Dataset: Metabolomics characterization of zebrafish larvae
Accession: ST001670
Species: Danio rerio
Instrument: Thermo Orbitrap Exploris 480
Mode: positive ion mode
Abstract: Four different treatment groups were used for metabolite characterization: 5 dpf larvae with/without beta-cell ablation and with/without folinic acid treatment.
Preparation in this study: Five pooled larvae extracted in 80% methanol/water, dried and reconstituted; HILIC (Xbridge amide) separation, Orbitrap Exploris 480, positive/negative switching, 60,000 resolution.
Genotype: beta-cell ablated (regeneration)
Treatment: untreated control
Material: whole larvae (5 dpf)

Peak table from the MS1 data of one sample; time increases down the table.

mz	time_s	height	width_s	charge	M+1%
605.551	205	2.2e5	23	1	38
133.086	205	1.9e5	24	-	-
746.498	205	1.6e5	14	1	47
442.389	205	9.6e4	12	-	-
222.062	205	8.1e4	27	-	-
195.134	205	7.8e4	23	-	-
817.650	205	7.4e4	107	-	-
664.456	206	2.2e5	16	1	38
196.154	206	1.7e5	15	-	-
800.522	206	1.4e5	16	1	51
203.139	206	1.3e5	18	-	-
318.181	206	1.2e5	22	-	-
746.570	206	1.2e5	42	-	-
706.505	207	7.2e4	37	1	50
433.389	208	4.3e5	18	1	30
89.060	208	3.8e5	22	-	-
638.337	208	2.6e5	18	-	-
451.419	208	2.5e5	18	-	-
882.609	208	1.2e5	21	-	-
666.470	208	8.9e4	12	-	-
216.087	209	3.1e5	21	-	-
596.371	209	8.1e4	18	-	-
124.087	210	5.8e5	3	-	-
247.166	210	1.1e5	32	-	-
125.071	210	7.4e4	44	-	-
227.175	210	2.6e5	30	1	16
185.038	210	1.1e5	16	-	-
639.341	211	1.1e5	16	-	-
152.100	212	2.0e5	20	-	-
621.311	212	1.9e5	18	1	38
572.371	212	1.8e5	13	-	-
598.387	212	1.2e5	12	1	34
391.284	212	9.4e4	12	-	-
788.668	212	8.3e4	35	-	-
666.368	212	1.0e5	14	-	-
569.314	212	9.3e4	14	-	-
173.078	213	6.4e5	16	1	7
183.149	213	1.6e5	26	-	-
377.233	213	1.1e5	10	-	-
480.345	214	5.0e5	11	1	27
244.081	214	3.1e5	12	-	-
464.387	214	2.0e5	13	-	-
267.157	214	1.3e5	10	-	-
118.086	214	6.4e5	53	-	-
190.097	214	4.5e5	32	1	11
472.275	214	2.6e5	42	-	-
449.802	214	2.6e5	9	2	66
590.322	214	2.1e5	16	1	36
346.331	214	1.1e5	43	1	25
455.371	214	9.2e4	6	-	-
222.084	214	9.1e4	4	-	-
121.076	214	8.4e4	19	-	-
184.073	215	2.0e5	16	-	-
148.039	215	1.9e5	35	-	-
297.081	215	1.3e5	21	-	-
364.100	215	1.0e5	12	-	-
252.109	215	9.5e4	51	-	-
236.092	215	7.4e4	10	-	-
738.447	215	7.3e4	14	-	-
675.677	216	5.2e5	11	1	50
815.636	216	1.7e5	134	-	-
194.057	216	1.5e5	20	-	-
406.389	216	1.1e5	19	-	-
383.400	216	1.0e5	7	-	-
544.339	216	5.1e5	18	1	29
124.087	216	3.8e5	3	-	-
101.071	216	2.3e5	3	-	-
824.579	216	1.4e5	17	-	-
434.807	216	1.1e5	9	-	-
208.097	216	9.8e4	55	-	-
590.382	216	9.4e4	12	-	-
321.315	216	8.4e4	9	-	-
850.595	216	8.4e4	16	-	-
91.838	216	7.7e4	16	-	-
178.086	216	7.4e4	19	-	-
785.495	217	1.4e5	18	-	-
186.058	217	7.4e4	18	-	-
548.372	218	4.5e5	14	-	-
496.358	218	1.5e5	6	-	-
464.314	218	1.2e5	9	-	-
222.110	218	1.1e5	8	-	-
79.021	220	4.0e5	15	-	-
94.729	220	1.0e5	12	-	-
536.371	221	3.0e5	10	-	-
546.355	221	2.5e5	19	1	36
188.103	221	2.3e5	24	-	-
528.309	221	1.4e5	19	-	-
549.375	221	1.3e5	15	-	-
421.799	221	1.1e5	13	2	55
466.330	222	4.4e5	8	1	26
784.491	222	2.5e5	18	-	-
452.314	222	1.5e5	10	-	-
399.786	222	7.9e4	13	-	-
222.084	223	1.2e5	8	-	-
94.729	224	1.6e5	3	-	-
222.112	224	1.4e5	20	-	-
537.375	224	1.1e5	8	-	-
87.625	224	7.8e4	18	-	-
440.304	224	7.2e4	11	-	-
798.564	225	1.4e5	17	1	53
